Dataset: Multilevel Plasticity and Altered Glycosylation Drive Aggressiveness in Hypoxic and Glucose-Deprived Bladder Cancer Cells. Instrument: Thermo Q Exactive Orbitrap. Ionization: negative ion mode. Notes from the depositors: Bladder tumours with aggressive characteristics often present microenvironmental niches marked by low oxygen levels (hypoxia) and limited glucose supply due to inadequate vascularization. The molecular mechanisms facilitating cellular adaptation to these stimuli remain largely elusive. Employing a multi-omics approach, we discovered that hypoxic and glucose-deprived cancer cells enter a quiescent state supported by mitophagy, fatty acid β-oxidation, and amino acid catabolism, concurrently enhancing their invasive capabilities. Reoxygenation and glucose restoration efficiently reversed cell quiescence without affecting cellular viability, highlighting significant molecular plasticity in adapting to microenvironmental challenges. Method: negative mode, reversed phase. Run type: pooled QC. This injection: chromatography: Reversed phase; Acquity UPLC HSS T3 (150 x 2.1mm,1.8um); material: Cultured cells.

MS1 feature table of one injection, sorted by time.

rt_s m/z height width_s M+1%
397 355.070 2.5e5 7 -
397 176.961 2.1e5 28 -
397 450.003 2.0e5 7 -
397 371.043 1.9e5 7 -
397 148.967 1.9e5 191 -
397 312.013 1.8e5 7 -
397 284.994 1.7e5 5 -
397 401.063 1.7e5 7 -
397 432.016 1.6e5 7 -
397 498.968 1.6e5 5 -
397 420.990 1.6e5 5 -
397 482.996 1.3e5 7 -
397 434.030 1.2e5 7 -
397 189.865 1.2e5 240 -
397 301.059 1.2e5 5 -
397 214.891 9.1e4 11 -
397 562.971 8.8e4 5 -
397 187.869 8.7e4 75 -
397 578.944 7.6e4 5 -
397 146.024 6.2e4 13 -
399 123.008 7.4e4 33 -
399 310.903 6.2e4 19 -
399 171.888 5.2e4 11 -
400 293.177 3.2e5 7 -
401 295.156 1.3e5 5 -
401 215.869 6.5e4 8 -
401 100.953 5.6e4 34 -
403 329.846 6.5e4 9 -
404 456.789 8.2e4 34 -
405 213.150 1.4e5 8 -
405 225.909 6.6e4 20 -
405 165.040 5.9e4 8 -
405 280.906 4.6e4 11 -
407 305.079 2.6e5 5 -
407 249.150 2.3e5 5 -
407 286.977 2.0e5 12 -
407 214.891 8.7e4 9 -
407 334.866 7.4e4 70 -
407 137.035 6.5e4 24 -
407 324.880 6.0e4 13 -
407 326.905 5.5e4 9 -
407 253.145 4.9e4 7 -
408 375.817 6.8e4 36 -
408 242.916 5.7e4 12 -
409 161.875 2.9e5 391 -
409 467.836 8.6e4 53 -
409 235.973 7.1e4 153 -
411 443.278 1.8e5 5 -
411 357.827 7.2e4 29 -
411 289.796 6.7e4 29 -
411 378.846 6.2e4 40 -
411 305.911 5.7e4 20 -
411 174.894 5.2e4 25 -
412 218.982 2.5e5 430 -
412 405.865 9.5e4 45 -
412 301.098 7.5e4 13 -
412 311.859 6.6e4 22 -
412 130.965 5.8e4 49 -
413 174.964 1.3e5 310 -
413 483.809 9.1e4 33 -
413 172.142 6.5e4 12 -
415 214.890 9.0e4 26 -
415 101.060 7.3e4 5 -
415 233.809 5.7e4 12 -
415 322.891 5.7e4 24 -
416 227.083 1.5e5 9 -
416 154.898 1.2e5 227 -
416 356.926 6.7e4 117 -
416 315.805 5.7e4 9 -
417 217.098 2.8e5 8 -
417 294.887 2.4e5 241 -
417 187.848 1.5e5 37 -
417 338.920 1.4e5 125 -
417 214.864 1.3e5 38 -
417 449.849 9.2e4 86 -
417 389.893 8.6e4 117 -
417 329.846 5.7e4 11 -
419 309.861 1.5e5 279 -
419 241.181 1.4e5 21 -
419 225.150 1.2e5 25 -
419 322.918 9.7e4 264 -
419 176.969 8.9e4 193 -
419 337.893 6.9e4 38 -
419 353.871 6.9e4 22 -
419 241.145 6.7e4 9 -
419 221.082 6.1e4 134 -
419 189.851 6.0e4 20 -
419 190.913 5.8e4 28 -
419 161.948 5.7e4 36 -
419 360.971 5.5e4 16 -
420 136.871 1.4e5 264 -
420 187.852 1.2e5 275 -
420 177.966 1.1e5 327 -
420 518.833 7.4e4 34 -
420 193.959 5.0e4 16 -
421 176.961 2.1e5 20 -
421 164.874 8.9e4 141 -
421 454.822 8.7e4 62 -
421 175.018 5.3e4 19 -
421 324.880 5.2e4 8 -
423 296.884 8.0e4 106 -
424 102.922 1.8e5 395 -
424 187.876 1.7e5 24 -
424 369.873 1.2e5 505 -
424 326.852 8.2e4 94 -
424 173.957 6.3e4 45 -
424 353.896 5.5e4 28 -
425 174.969 2.2e5 22 -
425 216.885 6.2e4 24 -
425 451.863 6.2e4 33 -
427 257.213 8.1e4 30 -
427 191.862 6.1e4 79 -
427 316.870 6.0e4 13 -
429 187.870 1.0e5 48 -
429 222.900 9.1e4 364 -
429 214.891 7.7e4 26 -
429 183.102 6.5e4 169 -
429 362.875 5.7e4 11 -
430 138.859 1.3e5 197 -
430 229.145 6.7e4 5 -
430 502.860 6.2e4 24 -
430 146.928 6.0e4 25 -
430 344.958 5.2e4 9 -
432 243.197 2.2e5 8 -
432 149.887 1.0e5 157 -
432 190.935 7.4e4 22 -
432 157.863 5.7e4 16 -
432 300.831 5.4e4 8 -
433 189.843 1.3e5 36 -
433 165.939 1.1e5 305 -
433 146.955 9.3e4 37 -
433 226.909 9.3e4 121 -
433 293.177 8.5e4 36 -
434 174.942 2.2e5 36 -
434 176.961 1.8e5 15 -
434 214.861 1.4e5 26 -
434 226.971 1.3e5 334 -
434 788.549 7.9e4 187 -
436 216.895 5.3e4 11 -
437 174.968 2.5e5 16 -
437 214.897 1.5e5 17 -
437 174.948 1.3e5 50 -
437 180.923 1.1e5 134 -
437 190.943 6.3e4 25 -
437 191.961 5.6e4 7 -
438 338.895 1.1e5 125 -
438 418.896 1.1e5 205 -
438 112.978 8.9e4 33 -
438 160.830 8.6e4 30 -
438 182.974 8.2e4 24 -
438 194.956 8.2e4 152 -
438 75.008 6.8e4 97 -
438 387.878 6.2e4 20 -
438 790.562 5.4e4 8 -
440 139.872 1.9e5 254 -
440 249.870 9.0e4 206 -
440 159.982 7.7e4 98 -
440 353.871 6.7e4 59 -
440 240.932 5.8e4 13 -
440 204.967 5.4e4 41 -
440 311.859 5.2e4 8 -
440 233.809 5.1e4 13 -
441 146.975 1.1e5 17 -
441 112.991 1.0e5 26 -
441 160.853 8.5e4 26 -
441 183.003 8.5e4 36 -
441 162.850 7.8e4 26 -
441 131.000 6.3e4 20 -
442 316.073 2.0e5 5 -
442 187.845 1.9e5 28 -
442 447.029 1.8e5 5 -
442 431.057 1.6e5 5 -
442 324.032 1.6e5 5 -
442 285.120 1.4e5 5 -
442 193.950 6.0e4 62 -
442 94.980 4.7e4 12 -
444 286.977 2.5e5 12 -
444 174.946 2.3e5 42 -
444 318.088 1.8e5 5 -
444 279.161 1.5e5 5 -
444 189.845 1.3e5 28 -
444 112.979 1.0e5 12 -
444 182.976 9.7e4 8 -
444 315.076 9.4e4 5 -
444 162.827 7.9e4 29 -
444 227.202 6.2e4 17 -
444 137.035 5.8e4 193 -
444 180.862 5.2e4 24 -
445 220.854 2.0e5 178 -
445 168.875 6.3e4 34 -
446 192.929 7.3e4 95 -
446 237.117 6.1e4 7 -
446 175.017 4.7e4 32 -
448 227.166 7.5e4 8 -
448 189.851 6.0e4 26 -
449 233.809 5.2e4 8 -
450 187.854 1.1e5 83 -
450 311.859 6.6e4 29 -
450 316.019 6.6e4 7 -
450 451.864 6.4e4 45 -
